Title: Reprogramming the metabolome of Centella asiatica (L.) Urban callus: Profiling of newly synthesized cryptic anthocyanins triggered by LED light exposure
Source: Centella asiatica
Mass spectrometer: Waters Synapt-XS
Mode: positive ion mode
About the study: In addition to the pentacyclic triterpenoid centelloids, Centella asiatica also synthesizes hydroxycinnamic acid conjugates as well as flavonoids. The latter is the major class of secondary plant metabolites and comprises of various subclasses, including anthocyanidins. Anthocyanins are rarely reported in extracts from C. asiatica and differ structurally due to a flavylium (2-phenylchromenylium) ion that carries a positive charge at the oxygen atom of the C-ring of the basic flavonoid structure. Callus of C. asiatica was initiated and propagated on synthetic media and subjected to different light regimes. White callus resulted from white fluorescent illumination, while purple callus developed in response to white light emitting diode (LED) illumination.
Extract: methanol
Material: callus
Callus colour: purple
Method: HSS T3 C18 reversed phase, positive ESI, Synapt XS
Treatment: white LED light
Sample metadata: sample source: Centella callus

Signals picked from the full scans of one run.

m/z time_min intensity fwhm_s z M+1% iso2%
171.162 6.66 2.7e2 8 - - -
191.007 6.67 3.0e2 2 - - -
351.192 6.67 2.6e2 5 - - -
280.119 6.68 3.2e2 8 - - -
232.131 6.68 3.6e2 2 - - -
163.051 6.68 2.8e2 3 - - -
158.108 6.70 3.0e2 5 - - -
214.101 6.70 3.0e2 4 - - -
187.139 6.71 2.2e2 1 - - -
163.055 6.71 3.1e2 3 - - -
335.086 6.72 5.9e2 12 1 18 -
163.050 6.74 3.1e2 3 - - -
356.126 6.74 2.6e2 5 - - -
302.171 6.74 5.0e2 6 - - -
158.015 6.74 3.4e2 12 - - -
497.164 6.76 5.5e2 4 - - -
339.229 6.78 3.0e2 5 - - -
339.235 6.79 2.8e2 3 - - -
332.155 6.79 2.2e2 3 - - -
281.106 6.79 6.6e2 8 - - -
147.055 6.80 4.7e2 8 - - -
498.166 6.80 2.4e2 2 - - -
279.161 6.81 3.5e2 3 - - -
492.203 6.81 3.1e2 4 - - -
359.192 6.82 3.2e2 7 - - -
301.145 6.83 2.6e2 3 - - -
191.010 6.84 2.3e2 2 - - -
261.147 6.84 3.5e2 5 - - -
319.198 6.85 4.4e2 6 - - -
492.222 6.85 2.2e2 1 - - -
191.006 6.86 2.8e2 6 - - -
302.083 6.86 2.3e2 2 - - -
419.183 6.87 3.3e2 7 - - -
194.131 6.87 2.3e2 3 - - -
171.163 6.87 2.6e2 9 - - -
397.204 6.88 4.7e2 5 1 23 -
302.089 6.88 2.2e2 1 - - -
191.010 6.89 2.4e2 2 - - -
397.197 6.89 4.9e2 3 - - -
287.146 6.90 2.6e2 11 - - -
217.167 6.90 2.5e2 2 - - -
361.211 6.91 2.9e2 2 - - -
200.004 6.93 5.4e2 14 - - -
397.200 6.93 4.6e2 2 - - -
158.012 6.93 3.2e2 3 - - -
187.141 6.93 2.4e2 3 - - -
339.226 6.94 6.7e2 7 - - -
361.213 6.95 2.9e2 2 - - -
280.112 6.99 3.4e2 5 - - -
371.292 6.99 4.7e2 3 - - -
171.162 6.99 2.9e2 5 - - -
194.133 6.99 2.2e2 5 - - -
158.015 7.00 3.8e2 10 - - -
191.009 7.00 3.5e2 11 - - -
339.229 7.00 2.8e2 2 - - -
280.115 7.03 4.2e2 2 - - -
187.139 7.03 2.7e2 3 - - -
389.129 7.05 2.2e2 2 - - -
447.173 7.06 5.2e2 6 - - -
194.133 7.06 2.3e2 5 - - -
190.104 7.06 2.8e2 3 - - -
389.144 7.06 2.5e2 3 - - -
247.184 7.07 2.5e2 8 - - -
238.173 7.07 2.3e2 4 - - -
280.118 7.08 3.4e2 4 - - -
187.143 7.08 2.3e2 8 - - -
384.180 7.08 3.6e2 5 - - -
171.163 7.09 3.5e2 15 - - -
190.106 7.09 2.7e2 2 - - -
389.133 7.09 2.4e2 1 - - -
312.188 7.10 5.0e2 5 1 22 -
419.184 7.10 2.2e2 2 - - -
447.179 7.11 2.6e2 2 - - -
317.143 7.11 6.4e2 6 - - -
195.080 7.11 2.6e2 5 - - -
211.160 7.12 4.8e2 3 - - -
245.114 7.12 2.5e2 8 - - -
397.192 7.13 3.1e2 2 - - -
419.180 7.13 3.0e2 1 - - -
397.203 7.14 3.3e2 8 - - -
419.186 7.15 3.1e2 4 - - -
224.146 7.15 3.9e2 24 - - -
413.110 7.15 2.4e2 2 - - -
413.097 7.16 3.0e2 5 - - -
392.119 7.18 2.4e2 4 - - -
158.014 7.19 3.4e2 17 - - -
247.186 7.20 2.1e2 7 - - -
339.222 7.20 3.8e2 2 - - -
191.009 7.21 2.7e2 9 - - -
238.171 7.22 2.5e2 2 - - -
247.182 7.22 2.4e2 3 - - -
330.190 7.22 2.3e2 5 - - -
354.314 7.23 2.5e2 7 - - -
187.141 7.24 2.3e2 4 - - -
280.115 7.25 3.4e2 13 - - -
339.227 7.26 7.0e2 5 - - -
345.166 7.27 3.3e2 3 - - -
361.208 7.27 2.2e2 3 - - -
465.205 7.27 2.1e2 2 - - -
326.166 7.27 3.2e2 3 - - -
191.006 7.27 2.9e2 4 - - -
429.170 7.28 2.8e2 2 - - -
411.154 7.28 2.6e2 5 - - -
191.009 7.29 2.6e2 7 - - -
411.161 7.30 3.0e2 5 - - -
470.164 7.30 2.3e2 4 - - -
465.221 7.31 3.0e2 2 - - -
485.141 7.31 2.5e2 6 1 29 -
429.175 7.31 2.3e2 2 - - -
224.145 7.31 3.2e2 2 - - -
365.151 7.32 3.0e2 4 - - -
429.164 7.32 2.2e2 2 - - -
397.199 7.32 4.1e2 4 - - -
412.117 7.33 2.3e2 3 - - -
311.099 7.35 2.3e2 5 - - -
365.146 7.35 2.1e2 2 - - -
464.208 7.36 3.9e2 2 - - -
245.114 7.36 2.5e2 9 - - -
187.142 7.36 2.4e2 1 - - -
348.094 7.37 2.2e2 2 - - -
280.120 7.37 3.2e2 4 - - -
211.162 7.38 4.4e2 3 - - -
191.007 7.38 2.9e2 9 - - -
280.118 7.39 3.3e2 8 - - -
200.004 7.41 5.9e2 74 - - -
187.141 7.42 2.2e2 3 - - -
224.145 7.43 3.4e2 11 - - -
227.101 7.44 2.7e2 2 - - -
376.192 7.45 3.5e2 2 - - -
174.140 7.46 2.2e2 6 - - -
241.172 7.46 2.1e2 1 - - -
346.169 7.47 5.0e2 2 - - -
376.186 7.47 3.2e2 5 1 30 -
280.115 7.47 3.5e2 6 - - -
183.107 7.48 5.2e2 4 - - -
194.132 7.48 2.7e2 16 - - -
183.104 7.48 7.1e2 1 - - -
194.135 7.48 2.2e2 2 - - -
158.015 7.49 3.7e2 11 - - -
199.044 7.49 2.4e2 2 - - -
224.141 7.50 3.4e2 3 - - -
280.121 7.52 2.3e2 2 - - -
158.014 7.53 2.5e2 6 - - -
431.246 7.53 5.7e2 6 - - -
225.142 7.53 3.4e2 2 - - -
244.159 7.55 2.3e2 1 - - -
200.002 7.58 4.1e2 4 - - -
280.117 7.58 3.1e2 4 - - -
334.163 7.58 2.7e2 5 - - -
229.171 7.58 4.0e2 5 - - -
194.134 7.59 2.2e2 5 - - -
389.170 7.61 6.1e2 4 - - -
230.125 7.61 2.6e2 2 - - -
191.007 7.63 3.1e2 7 - - -
199.043 7.63 2.1e2 5 - - -
224.145 7.64 3.3e2 2 - - -
361.165 7.64 2.6e2 2 - - -
280.123 7.64 2.4e2 3 - - -
289.070 7.65 2.9e2 3 - - -
319.196 7.66 2.6e2 3 - - -
387.204 7.67 6.3e2 4 - - -
441.261 7.68 2.2e2 4 - - -
441.269 7.68 3.0e2 2 1 24 -
399.119 7.69 2.4e2 4 - - -
289.073 7.69 3.0e2 3 - - -
378.238 7.70 2.4e2 1 - - -
441.277 7.71 3.0e2 3 - - -
191.004 7.71 2.5e2 2 - - -
434.164 7.71 2.6e2 4 - - -
388.216 7.72 4.7e2 4 - - -
299.125 7.72 2.7e2 3 - - -
171.162 7.72 3.5e2 26 - - -
384.173 7.72 2.2e2 1 - - -
354.310 7.72 2.2e2 7 - - -
280.119 7.73 3.2e2 9 - - -
191.008 7.73 2.8e2 5 - - -
378.242 7.74 3.8e2 3 - - -
158.016 7.74 3.4e2 5 - - -
384.182 7.74 2.2e2 4 - - -
158.107 7.76 3.2e2 6 - - -
224.145 7.76 3.9e2 23 - - -
377.136 7.77 5.2e2 12 - - -
389.134 7.77 3.0e2 3 - - -
187.140 7.77 3.3e2 10 - - -
585.330 7.78 3.4e2 3 1 24 -
300.177 7.79 3.9e2 3 1 34 -
378.246 7.79 2.6e2 4 - - -
199.046 7.79 2.2e2 9 - - -
280.117 7.79 2.6e2 5 - - -
158.015 7.81 2.8e2 12 - - -
277.137 7.81 2.8e2 4 - - -
418.165 7.82 3.2e2 4 - - -
263.159 7.82 5.0e2 4 - - -
280.120 7.84 2.4e2 1 - - -
409.142 7.84 6.9e2 3 - - -
158.976 7.84 3.0e2 3 - - -
197.095 7.84 2.6e2 5 - - -
207.080 7.85 7.2e2 3 - - -
194.132 7.85 2.6e2 13 - - -
229.167 7.87 2.5e2 1 - - -
516.250 7.89 3.1e2 3 1 45 -
195.128 7.90 4.6e2 3 - - -
344.206 7.90 2.4e2 6 - - -
441.268 7.91 5.9e2 10 - - -
369.194 7.91 3.8e2 2 - - -
531.199 7.91 2.5e2 5 1 51 -
187.140 7.91 2.3e2 7 - - -
531.193 7.91 2.3e2 3 - - -
420.102 7.92 2.8e2 6 - - -
223.584 7.92 4.8e2 4 - - -
385.222 7.92 3.7e2 3 - - -
305.181 7.93 2.5e2 4 - - -
331.163 7.93 6.2e2 5 - - -
428.244 7.93 4.1e2 4 1 27 -
313.151 7.93 3.3e2 4 - - -
441.266 7.94 5.2e2 15 - - -
385.217 7.95 3.0e2 3 - - -
300.178 7.95 2.9e2 4 - - -
391.190 7.96 5.6e2 2 - - -
223.587 7.96 4.8e2 4 - - -
431.185 7.96 4.3e2 4 - - -
263.159 7.96 2.5e2 2 - - -
391.183 7.97 4.3e2 2 1 25 -
312.214 7.97 6.8e2 5 - - -
238.123 7.97 2.4e2 2 - - -
252.104 7.99 2.4e2 5 - - -
245.114 7.99 4.0e2 13 - - -
280.115 8.00 3.6e2 4 - - -
171.162 8.00 3.3e2 19 - - -
516.262 8.00 2.5e2 2 - - -
194.133 8.00 2.4e2 11 - - -
370.196 8.00 4.6e2 5 - - -
245.204 8.01 2.5e2 3 - - -
384.103 8.01 3.8e2 4 - - -
245.110 8.02 3.5e2 2 - - -
384.109 8.02 3.2e2 3 - - -
338.168 8.03 2.4e2 4 - - -
224.147 8.03 3.4e2 4 - - -
229.116 8.03 5.0e2 3 - - -
190.105 8.03 3.9e2 4 - - -
433.163 8.04 2.3e2 3 - - -
187.142 8.04 2.4e2 5 - - -
199.045 8.06 2.4e2 5 - - -
467.258 8.06 3.4e2 2 - - -
245.115 8.06 3.3e2 1 - - -
398.134 8.07 2.9e2 3 - - -
158.015 8.08 2.8e2 16 - - -
520.274 8.08 2.4e2 1 - - -
224.143 8.09 4.1e2 7 - - -
187.141 8.09 2.4e2 9 - - -
354.308 8.10 2.3e2 5 - - -
245.113 8.10 3.5e2 2 - - -
457.143 8.11 3.2e2 1 - - -
354.311 8.11 2.6e2 9 - - -
447.220 8.11 2.2e2 7 1 40 -
457.152 8.12 2.4e2 2 - - -
174.143 8.12 2.2e2 4 - - -
503.252 8.12 2.2e2 2 - - -
400.215 8.13 3.1e2 4 - - -
503.258 8.13 2.9e2 4 - - -
405.167 8.13 2.7e2 5 - - -
357.113 8.13 2.6e2 2 - - -
218.119 8.13 2.2e2 3 - - -
375.120 8.14 2.7e2 2 - - -
400.207 8.14 3.7e2 3 1 24 -
245.116 8.15 3.1e2 4 - - -
357.105 8.15 2.7e2 2 - - -
323.148 8.16 2.4e2 3 - - -
532.188 8.16 2.3e2 3 1 32 -
224.146 8.16 3.4e2 8 - - -
280.117 8.16 3.2e2 13 - - -
305.170 8.16 2.9e2 2 - - -
187.138 8.18 2.3e2 3 - - -
370.199 8.19 6.4e2 9 - - -
227.103 8.19 3.2e2 3 - - -
194.133 8.20 2.4e2 14 - - -
245.113 8.21 3.2e2 5 - - -
428.248 8.21 2.8e2 3 - - -
375.155 8.21 4.6e2 6 1 29 -
441.264 8.22 3.9e2 5 - - -
199.103 8.22 3.7e2 3 - - -
187.141 8.22 2.4e2 9 - - -
441.272 8.23 3.1e2 2 - - -
479.294 8.23 5.1e2 2 - - -
224.143 8.23 2.6e2 3 - - -
373.213 8.23 2.2e2 2 - - -
243.151 8.24 4.1e2 4 - - -
171.162 8.24 3.0e2 13 - - -
368.186 8.25 5.8e2 2 1 27 -
405.205 8.26 3.0e2 3 - - -
187.140 8.26 2.6e2 4 - - -
349.176 8.26 4.4e2 1 - - -
301.095 8.26 2.4e2 5 - - -
405.149 8.26 3.0e2 5 - - -
516.245 8.27 4.4e2 3 1 40 -
428.244 8.27 2.2e2 3 - - -
231.068 8.27 4.7e2 5 - - -
185.142 8.27 2.3e2 3 - - -
224.145 8.27 3.9e2 2 - - -
247.184 8.27 2.9e2 14 - - -
368.191 8.28 7.1e2 4 - - -
249.080 8.28 5.7e2 5 - - -
349.171 8.28 4.1e2 3 1 34 -
348.128 8.28 3.9e2 2 - - -
464.213 8.28 4.1e2 5 - - -
158.013 8.28 2.2e2 1 - - -
464.204 8.29 3.6e2 1 - - -
263.159 8.29 7.6e2 4 - - -
463.171 8.29 3.7e2 3 - - -
464.222 8.30 3.5e2 2 - - -
158.016 8.30 2.5e2 4 - - -
463.164 8.30 3.6e2 1 - - -
224.143 8.31 2.8e2 2 - - -
158.014 8.32 2.4e2 2 - - -
171.162 8.32 3.5e2 21 - - -
373.209 8.32 2.2e2 2 - - -
532.189 8.33 3.0e2 3 1 37 -
431.181 8.33 4.1e2 2 - - -
409.198 8.34 3.4e2 4 - - -
426.229 8.34 4.1e2 4 - - -
431.186 8.35 4.1e2 4 1 36 -
280.120 8.36 2.4e2 2 - - -
441.268 8.38 3.8e2 6 - - -
441.269 8.39 3.9e2 12 - - -
204.081 8.39 3.7e2 4 - - -
224.146 8.39 3.5e2 7 - - -
174.142 8.40 2.1e2 5 - - -
280.114 8.40 2.6e2 2 - - -
332.099 8.40 5.5e2 4 - - -
354.308 8.40 2.5e2 4 - - -
405.207 8.41 5.8e2 5 - - -
427.190 8.41 5.7e2 3 - - -
186.069 8.41 4.9e2 4 - - -
218.119 8.43 6.8e2 5 - - -
440.151 8.43 7.0e2 2 - - -
247.184 8.43 2.5e2 6 - - -
281.170 8.43 4.3e2 4 - - -
191.007 8.44 3.4e2 42 - - -
280.133 8.46 5.3e2 3 - - -
411.153 8.46 4.2e2 3 - - -
354.312 8.46 2.2e2 2 - - -
469.169 8.46 6.7e2 3 - - -
411.161 8.46 3.1e2 2 1 27 -
387.139 8.47 4.2e2 1 1 33 -
434.196 8.47 3.0e2 3 - - -
439.215 8.47 2.8e2 2 1 46 -
280.136 8.48 5.6e2 2 - - -
439.204 8.48 3.9e2 3 - - -
404.196 8.48 4.0e2 3 - - -
404.179 8.49 4.9e2 2 - - -
405.195 8.49 3.3e2 3 - - -
404.186 8.49 5.4e2 4 - - -
158.012 8.49 2.4e2 2 - - -
247.185 8.49 2.2e2 4 - - -
387.159 8.50 4.4e2 4 - - -
187.141 8.51 2.7e2 21 - - -
382.200 8.52 4.4e2 3 1 25 -
355.133 8.53 7.2e2 4 1 23 -
447.225 8.53 2.6e2 3 - - -
247.188 8.53 2.4e2 3 - - -
370.199 8.54 7.5e2 4 - - -
372.160 8.54 2.1e2 4 - - -
339.134 8.55 2.2e2 3 - - -
447.219 8.56 3.4e2 3 - - -
375.156 8.56 2.5e2 4 - - -
354.308 8.56 2.4e2 6 - - -
486.190 8.57 4.5e2 3 - - -
382.195 8.57 2.2e2 2 - - -
539.292 8.58 2.9e2 3 - - -
354.316 8.58 2.4e2 2 - - -
262.129 8.58 2.2e2 1 - - -
194.133 8.59 2.7e2 19 - - -
166.101 8.59 2.1e2 3 - - -
387.156 8.60 4.8e2 4 1 26 -
438.150 8.60 2.8e2 3 - - -
382.200 8.61 3.8e2 4 - - -
275.125 8.61 3.8e2 3 - - -
245.205 8.61 3.9e2 1 - - -
398.198 8.61 2.7e2 2 - - -
462.195 8.62 3.8e2 4 1 41 -
245.203 8.62 3.6e2 3 - - -
280.129 8.62 2.7e2 1 - - -
476.179 8.62 2.6e2 3 - - -
354.308 8.62 2.5e2 3 - - -
179.084 8.63 3.2e2 3 - - -
224.145 8.63 4.0e2 20 - - -
446.167 8.63 6.2e2 3 - - -
422.235 8.64 7.5e2 4 1 29 -
441.264 8.64 2.4e2 4 - - -
187.140 8.66 3.1e2 4 - - -
354.316 8.66 2.2e2 2 - - -
425.232 8.66 4.3e2 6 - - -
194.129 8.66 2.3e2 4 - - -
163.090 8.66 2.4e2 2 - - -
640.359 8.67 4.1e2 3 - - -
430.169 8.67 4.0e2 3 - - -
300.216 8.67 2.7e2 2 - - -
406.205 8.68 2.6e2 2 1 42 -
507.259 8.69 2.3e2 2 - - -
340.187 8.69 7.1e2 3 - - -
